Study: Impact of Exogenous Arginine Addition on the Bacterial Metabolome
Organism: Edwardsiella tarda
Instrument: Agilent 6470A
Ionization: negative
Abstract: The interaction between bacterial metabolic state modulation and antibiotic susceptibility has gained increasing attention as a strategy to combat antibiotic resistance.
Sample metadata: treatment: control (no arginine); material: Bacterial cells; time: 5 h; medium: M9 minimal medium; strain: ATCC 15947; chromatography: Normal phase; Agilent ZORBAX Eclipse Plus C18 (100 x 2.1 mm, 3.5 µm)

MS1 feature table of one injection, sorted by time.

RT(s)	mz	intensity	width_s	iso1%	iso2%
89	269.913	9.4e5	6	-	-
89	303.130	8.4e5	4	-	-
89	226.083	8.0e5	4	-	-
89	176.933	8.0e5	4	-	-
89	177.062	7.7e5	4	-	-
89	203.867	6.6e5	3	-	-
89	336.858	9.8e5	7	-	-
89	542.069	9.5e5	10	20	-
89	155.864	7.1e5	19	-	-
90	233.930	2.7e6	33	-	-
90	112.998	9.1e5	72	-	-
90	227.894	3.1e6	31	-	-
90	118.925	1.6e6	4	-	-
90	342.824	1.1e6	34	-	-
91	146.937	3.7e6	35	-	-
91	102.018	9.3e5	5	-	-
91	247.093	8.4e5	4	-	-
91	188.932	8.2e5	34	-	-
91	223.901	6.6e5	30	-	-
92	251.822	7.2e5	32	-	-
93	130.943	1.6e6	21	-	-
93	275.879	1.6e6	35	-	-
93	297.827	9.4e5	26	-	-
93	133.013	2.0e6	10	-	-
93	229.874	1.2e6	34	-	-
93	211.917	7.4e5	18	-	-
96	114.933	3.4e6	202	-	-
96	257.913	1.7e6	27	-	-
96	118.925	2.0e6	177	-	-
98	163.896	3.1e6	20	-	-
98	136.890	1.1e6	35	-	-
98	145.930	9.9e5	186	-	-
98	134.893	3.9e6	33	-	-
98	261.851	3.4e6	30	-	-
98	150.041	7.3e5	8	-	-
99	290.853	7.0e5	34	-	-
99	116.950	8.3e5	21	-	-
99	304.947	7.3e5	9	-	-
100	173.925	4.7e6	23	-	-
100	165.893	1.1e6	19	-	-
100	184.915	1.1e6	27	-	-
101	178.977	2.2e6	27	-	-
101	189.931	8.6e5	34	-	-
102	192.928	3.2e6	34	-	-
102	307.855	3.1e6	31	-	-
103	241.882	8.0e5	26	-	-
105	183.912	1.1e6	199	-	-
105	146.922	7.8e5	34	-	-
105	112.961	7.6e5	5	-	-
106	241.913	2.0e6	8	-	-
106	258.915	1.5e6	27	-	-
106	175.024	1.2e6	12	-	-
106	309.856	1.5e6	27	-	-
106	213.918	1.4e6	8	-	-
106	303.913	1.4e6	20	-	-
106	309.900	1.0e6	5	-	-
106	265.889	9.3e5	8	-	-
106	257.857	9.2e5	9	-	-
106	158.990	8.4e5	7	-	-
106	293.884	7.4e5	8	-	-
107	226.978	2.9e6	5	-	-
107	283.855	2.1e6	8	-	-
107	231.884	1.6e6	10	-	-
107	275.824	1.5e6	10	-	-
107	273.827	1.4e6	10	-	-
107	285.852	1.4e6	7	-	-
107	255.860	9.8e5	6	-	-
107	112.627	8.9e5	4	-	-
107	113.344	8.9e5	4	-	-
108	212.910	1.9e6	7	-	-
108	348.859	1.0e6	34	-	-
108	197.962	8.1e5	8	-	-
108	152.977	7.7e5	24	-	-
108	248.960	5.8e6	6	5	-
108	239.902	3.3e6	28	-	-
108	205.935	1.7e6	32	-	-
108	242.943	7.8e5	26	-	-
108	260.916	7.6e5	27	-	-
108	210.883	7.8e5	7	-	-
109	179.935	1.4e6	32	-	-
109	356.830	1.1e6	27	-	-
109	113.008	2.8e6	3	-	-
109	275.918	1.4e6	17	-	-
110	285.908	4.3e6	28	-	-
110	167.020	2.9e6	9	6	-
110	194.923	1.3e6	34	-	-
110	215.066	1.1e6	12	-	-
110	112.989	4.5e6	10	-	-
110	231.931	4.1e6	170	-	-
110	137.034	3.3e6	14	-	-
110	420.840	1.1e6	24	-	-
110	112.997	7.1e5	6	-	-
111	112.963	2.4e6	3	-	-
111	350.857	6.7e5	23	-	-
111	329.838	6.4e5	26	-	-
111	352.853	4.9e6	28	8	-
111	112.982	2.1e6	4	-	-
111	209.926	1.4e6	33	-	-
112	324.858	8.6e5	27	-	-
112	206.972	1.3e6	34	-	-
